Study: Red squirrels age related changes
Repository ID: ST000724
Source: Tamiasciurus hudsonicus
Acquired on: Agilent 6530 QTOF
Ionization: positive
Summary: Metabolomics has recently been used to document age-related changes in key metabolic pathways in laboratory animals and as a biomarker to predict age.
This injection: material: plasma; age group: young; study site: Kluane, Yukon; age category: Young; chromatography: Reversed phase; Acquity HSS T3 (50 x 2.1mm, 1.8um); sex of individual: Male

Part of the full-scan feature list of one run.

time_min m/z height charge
0.48 142.965 3.8e3 -
0.50 142.031 4.0e3 -
0.50 114.987 2.8e3 -
0.50 143.030 2.6e3 -
0.51 143.960 1.2e4 -
0.51 184.986 1.2e4 -
0.51 141.001 7.3e3 -
0.51 99.973 5.2e3 -
0.51 186.981 4.7e3 -
0.51 145.955 4.7e3 -
0.51 128.019 3.7e3 -
0.51 68.983 2.8e3 -
0.52 223.990 3.6e3 -
0.53 116.071 1.2e4 -
0.53 203.223 9.0e3 1
0.53 115.086 8.0e3 -
0.53 249.145 3.6e3 -
0.53 272.945 9.3e3 -
0.53 155.079 8.1e3 -
0.53 130.086 6.4e3 -
0.53 169.095 6.1e3 -
0.53 204.957 5.7e3 -
0.53 64.016 5.3e3 -
0.53 340.932 4.2e3 -
0.53 288.922 2.6e3 -
0.54 177.061 9.4e3 -
0.54 313.036 9.4e3 -
0.54 327.052 6.6e3 -
0.54 408.921 6.2e3 -
0.54 516.998 5.3e3 -
0.54 544.891 3.7e3 -
0.54 449.011 3.7e3 -
0.54 612.883 3.6e3 -
0.54 748.857 3.6e3 1
0.54 680.870 3.6e3 1
0.54 476.908 3.4e3 -
0.54 816.847 3.4e3 -
0.54 531.014 3.4e3 -
0.54 584.984 3.3e3 -
0.54 245.049 3.2e3 -
0.54 463.025 2.9e3 -
0.54 952.821 2.8e3 -
0.54 156.078 2.8e3 -
0.54 884.835 2.8e3 -
0.54 652.970 2.7e3 -
0.55 736.858 1.2e4 -
0.55 804.844 1.1e4 -
0.55 668.870 8.7e3 -
0.55 744.847 4.9e3 -
0.55 846.824 3.8e3 -
0.55 737.355 3.4e3 -
0.55 873.328 3.2e3 -
0.55 676.861 3.2e3 -
0.55 941.317 3.0e3 -
0.55 704.871 2.9e3 -
0.56 446.888 1.0e4 -
0.56 378.901 9.4e3 -
0.56 164.921 8.2e3 -
0.56 174.938 5.2e3 -
0.56 106.951 5.1e3 -
0.56 582.864 4.6e3 -
0.56 310.913 4.2e3 -
0.56 244.925 3.0e3 -
0.57 488.873 1.5e4 -
0.57 368.882 8.5e3 -
0.57 830.814 4.4e3 -
0.58 410.858 1.4e4 -
0.58 191.077 9.7e3 -
0.58 402.826 9.6e3 -
0.58 342.870 9.5e3 -
0.58 412.854 8.8e3 -
0.58 344.867 6.3e3 -
0.58 148.937 5.9e3 -
0.58 470.814 5.9e3 -
0.58 468.815 5.4e3 -
0.58 234.895 5.3e3 -
0.58 400.829 8.4e3 -
0.58 200.042 6.2e3 -
0.58 274.882 6.2e3 -
0.58 334.838 4.7e3 -
0.58 518.742 4.3e3 -
0.58 646.687 2.8e3 -
0.58 462.780 2.7e3 -
0.59 450.755 5.2e3 -
0.59 576.700 4.6e3 -
0.59 211.143 4.0e3 -
0.59 578.699 3.2e3 -
0.59 120.005 2.7e3 -
0.59 268.848 2.7e3 -
0.59 438.728 2.6e3 -
0.60 452.752 3.5e3 -
0.60 510.711 3.4e3 -
0.60 500.683 2.6e3 -
0.61 440.726 5.3e3 -
0.61 498.683 2.7e3 -
0.62 221.025 4.3e3 -
0.63 844.585 3.9e3 -
0.63 846.585 3.6e3 -
0.63 784.432 3.2e3 -
0.63 670.706 3.0e3 -
0.63 904.541 2.9e3 -
0.63 612.744 2.9e3 -
0.63 902.545 2.6e3 -
0.63 220.044 1.2e4 -
0.63 59.057 6.3e3 -
0.63 102.036 3.7e3 -
0.63 338.029 2.9e3 -
0.64 223.070 1.5e4 1
0.64 241.080 7.5e3 -
0.64 168.042 4.5e3 -
0.64 316.092 4.2e3 -
0.64 58.049 4.1e3 -
0.65 114.046 6.2e3 -
0.65 145.028 5.3e3 -
0.65 85.010 3.3e3 -
0.65 127.019 3.1e3 -
0.66 90.037 1.2e4 -
0.66 318.048 1.1e4 -
0.66 181.010 1.1e4 -
0.66 320.209 5.9e3 -
0.68 192.048 3.5e3 -
0.70 162.050 1.4e4 -
0.71 151.141 4.9e3 -
0.71 219.166 4.4e3 -
0.71 270.935 2.8e3 -
0.72 190.990 1.7e4 -
0.72 219.026 7.7e3 -
0.72 73.027 5.1e3 -
0.72 212.973 4.2e3 -
0.72 90.053 3.2e3 -
0.72 190.942 2.8e3 -
0.72 237.176 2.6e3 -
0.73 254.106 1.6e4 1
0.73 95.009 9.2e3 -
0.73 235.165 6.6e3 -
0.73 65.004 5.8e3 -
0.73 76.074 5.7e3 -
0.73 279.191 2.6e3 -
0.73 249.153 1.1e4 1
0.73 161.004 3.7e3 -
0.74 231.141 2.9e3 -
0.74 316.937 2.7e3 -
0.75 258.977 4.6e3 -
0.75 439.040 3.5e3 -
0.76 129.016 2.7e3 -
0.79 164.919 3.5e3 -
0.79 323.001 2.6e3 -
0.80 236.151 5.3e3 -
0.80 157.011 3.8e3 -
0.83 120.085 4.1e3 -
0.83 194.024 4.0e3 -
0.83 181.007 3.9e3 -
0.83 173.046 3.2e3 -
0.85 286.120 1.0e4 -
0.85 149.100 4.0e3 -
0.85 170.079 3.9e3 -
0.85 146.044 3.6e3 -
0.85 308.103 3.2e3 -
0.86 164.921 6.0e3 -
0.86 141.070 2.6e3 -
0.87 217.068 5.5e3 -
0.87 219.024 3.4e3 -
0.87 63.045 3.1e3 -
0.88 56.051 2.9e3 -
0.88 254.120 1.4e4 -
0.88 162.054 5.9e3 1
0.88 155.042 4.3e3 -
0.89 55.055 1.5e4 -
0.89 219.097 6.1e3 1
0.89 166.084 5.2e3 -
0.89 128.069 4.0e3 -
0.90 289.213 1.4e4 -
0.90 142.939 6.8e3 -
0.90 174.038 4.5e3 -
0.91 84.044 8.6e3 -
0.91 190.994 4.4e3 -
0.93 74.024 5.6e3 -
0.93 189.123 5.0e3 -
0.93 219.019 2.8e3 -
0.93 139.050 1.4e4 -
0.93 267.060 6.5e3 -
0.94 174.051 3.4e3 -
0.95 245.077 3.2e3 -
0.95 214.068 2.6e3 -
0.96 266.123 5.6e3 -
0.97 226.052 5.1e3 -
0.97 145.099 3.3e3 -
0.97 176.098 2.9e3 -
0.97 124.040 2.8e3 -
0.97 158.116 2.7e3 -
0.98 166.061 1.2e4 -
0.98 175.002 1.0e4 -
0.98 91.040 5.0e3 -
0.98 205.034 9.3e3 -
0.98 233.983 6.4e3 -
0.98 167.074 3.4e3 -
0.99 305.208 1.6e4 1
0.99 172.041 1.1e4 -
0.99 147.072 8.7e3 -
0.99 123.045 6.8e3 -
0.99 56.050 6.3e3 -
0.99 102.055 4.5e3 -
0.99 110.013 4.0e3 -
1.00 286.096 7.8e3 1
1.00 181.001 3.0e3 -
1.01 231.098 1.5e4 1
1.01 168.098 6.1e3 -
1.01 233.010 5.4e3 -
1.01 157.046 3.3e3 -
1.02 148.116 1.1e4 -
1.02 169.037 1.0e4 -
1.02 95.011 9.0e3 1
1.02 73.029 4.6e3 -
1.02 185.985 2.7e3 -
1.03 119.017 1.5e4 1
1.03 65.006 5.4e3 -
1.03 161.010 3.7e3 -
1.05 128.107 1.4e4 -
1.05 236.997 3.1e3 -
1.08 156.068 5.2e3 -
1.09 203.055 1.0e4 -
1.09 156.070 4.8e3 -
1.10 125.021 1.5e4 -
1.10 273.084 7.4e3 1
1.10 147.004 5.5e3 -
1.10 197.987 4.9e3 -
1.11 194.079 7.0e3 2
1.12 175.004 8.5e3 -
1.12 202.592 6.2e3 -
1.13 162.112 4.0e3 -
1.13 202.108 2.8e3 -
1.14 143.033 4.9e3 -
1.17 172.043 6.6e3 -
1.18 101.025 3.1e3 -
1.18 139.052 1.5e4 -
1.18 427.110 6.8e3 1
1.21 84.046 6.2e3 -
1.22 152.035 1.2e4 -
1.22 148.098 9.0e3 -
1.23 172.979 3.0e3 -
1.23 107.072 3.1e3 -
1.24 290.136 1.3e4 -
1.26 147.114 4.4e3 -
1.27 233.113 4.4e3 -
1.28 128.070 4.9e3 -
1.28 132.078 4.7e3 -
1.28 86.060 3.6e3 -
1.28 276.092 1.1e4 -
1.28 88.040 1.0e4 -
1.28 128.104 3.3e3 -
1.28 172.983 2.9e3 -
1.29 167.078 1.8e4 -
1.29 116.106 6.8e3 1
1.29 175.113 2.9e3 -
1.30 125.020 1.1e4 -
1.30 204.127 6.8e3 -
1.30 140.068 5.4e3 -
1.30 197.984 4.7e3 -
1.30 158.117 3.5e3 -
1.31 115.051 5.9e3 -
1.32 143.066 3.4e3 -
1.33 123.044 1.5e4 1
1.33 472.144 4.6e3 1
1.34 307.044 1.3e4 -
1.34 229.154 1.1e4 -
1.34 147.042 1.0e4 -
1.34 147.070 8.3e3 -
1.34 119.048 7.7e3 -
1.34 363.154 5.1e3 -
1.35 450.161 9.7e3 -
1.35 292.075 5.4e3 -
1.36 188.128 5.5e3 -
1.36 162.110 2.9e3 -
1.36 182.983 2.6e3 -
1.37 141.959 9.9e3 1
1.37 125.986 6.7e3 -
1.37 575.127 4.4e3 1
1.37 233.011 2.9e3 -
1.38 172.977 4.1e3 -
1.38 113.035 9.8e3 -
1.38 245.077 4.5e3 -
1.39 267.059 5.8e3 -
1.41 276.101 1.4e4 -
1.41 298.085 4.8e3 1
1.41 221.091 3.2e3 -
1.43 127.037 8.5e3 -
1.43 247.050 2.8e3 -
1.44 149.019 2.9e3 -
1.45 176.075 2.7e3 -
1.46 233.060 3.5e3 -
1.48 144.102 1.1e4 -
1.49 69.070 7.9e3 -
1.49 408.149 4.5e3 1
1.49 241.153 2.6e3 -
1.50 233.110 3.2e3 -
1.53 307.045 1.2e4 -
1.53 142.943 2.7e3 -
1.53 432.237 3.5e3 -
1.54 176.071 4.4e3 -
1.63 238.154 2.8e3 -
1.69 185.042 2.7e3 -
1.70 164.074 1.7e4 -
1.70 129.064 2.9e3 -
1.71 194.117 3.3e3 -
1.72 215.088 4.8e3 -
1.73 130.074 6.0e3 -
1.73 222.083 3.8e3 -
1.73 215.028 2.8e3 -
1.74 105.529 3.4e3 -
1.74 146.079 2.7e3 -
1.75 296.197 6.1e3 1
1.79 128.070 3.2e3 -
1.80 178.111 3.4e3 -
1.80 191.091 3.3e3 -
1.80 385.197 3.0e3 1
1.81 499.166 7.3e3 1
1.82 439.179 4.9e3 1
1.83 293.244 9.5e3 1
1.83 221.092 8.6e3 1
1.83 145.085 3.8e3 -
1.84 175.048 1.5e4 -
1.84 203.080 5.7e3 -
1.84 154.065 1.0e4 1
1.84 136.042 6.7e3 -
1.86 443.129 5.7e3 1
1.86 216.124 3.4e3 -
1.87 152.057 1.4e4 -
1.87 294.155 4.9e3 -
1.87 168.064 3.9e3 -
1.87 552.180 3.4e3 -
1.89 181.096 3.0e3 -
1.89 353.041 2.8e3 -
1.90 211.087 3.4e3 -
1.95 166.048 4.3e3 -
1.96 147.073 3.2e3 -
1.97 182.081 2.7e3 -
1.98 252.122 3.0e3 -
2.01 203.056 3.6e3 -
2.03 262.165 9.1e3 1
2.04 61.040 2.6e3 -
2.05 212.092 6.5e3 -
2.05 158.003 4.0e3 -
2.05 230.138 2.9e3 -
2.08 174.112 7.7e3 -
2.09 220.101 3.0e3 -
2.10 147.073 3.1e3 -
2.11 293.243 2.6e3 1
2.12 227.054 3.6e3 -
2.14 139.038 5.6e3 -
2.14 99.044 2.6e3 -
2.14 147.069 4.1e3 -
2.15 252.123 6.1e3 -
2.22 182.985 4.6e3 -
2.24 163.085 2.6e3 -
2.24 94.066 4.3e3 -
2.24 136.075 4.1e3 -
2.24 231.074 3.2e3 -
2.25 289.090 4.0e3 -
2.28 101.060 9.2e3 1
2.29 141.052 5.7e3 -
2.30 322.123 1.6e4 1
2.31 153.065 5.7e3 -
2.33 151.096 5.3e3 -
2.34 367.151 2.8e3 1
2.34 215.089 1.6e4 1
2.37 267.134 5.6e3 1
2.39 84.960 5.7e3 -
2.39 247.129 5.4e3 1
2.42 172.977 7.6e3 -
2.43 279.101 3.7e3 -
2.44 97.969 3.1e3 -
2.44 203.058 3.0e3 -
2.44 141.959 1.7e4 -
2.45 125.986 1.3e4 -
2.45 144.102 7.0e3 -
2.45 126.974 3.3e3 -
2.52 210.015 3.3e3 -
2.54 247.093 7.1e3 1
2.54 118.054 6.0e3 -
2.57 267.099 1.6e4 1
2.57 331.131 4.8e3 1
2.57 148.046 2.9e3 -
2.57 107.017 2.6e3 -
2.58 103.023 8.6e3 1
2.58 100.081 3.9e3 1
2.59 534.178 5.2e3 -
2.59 298.079 4.7e3 1
2.60 239.047 5.2e3 -
2.61 141.019 3.2e3 -
2.62 374.095 3.6e3 1
2.70 122.057 4.0e3 -
2.72 151.060 2.8e3 -
2.73 158.003 4.3e3 -
2.73 86.097 3.6e3 -
2.75 202.143 1.1e4 -
2.77 230.096 3.9e3 -
2.79 281.149 3.2e3 -
2.81 215.088 4.1e3 -
2.83 126.974 3.3e3 -
2.84 127.051 3.8e3 -
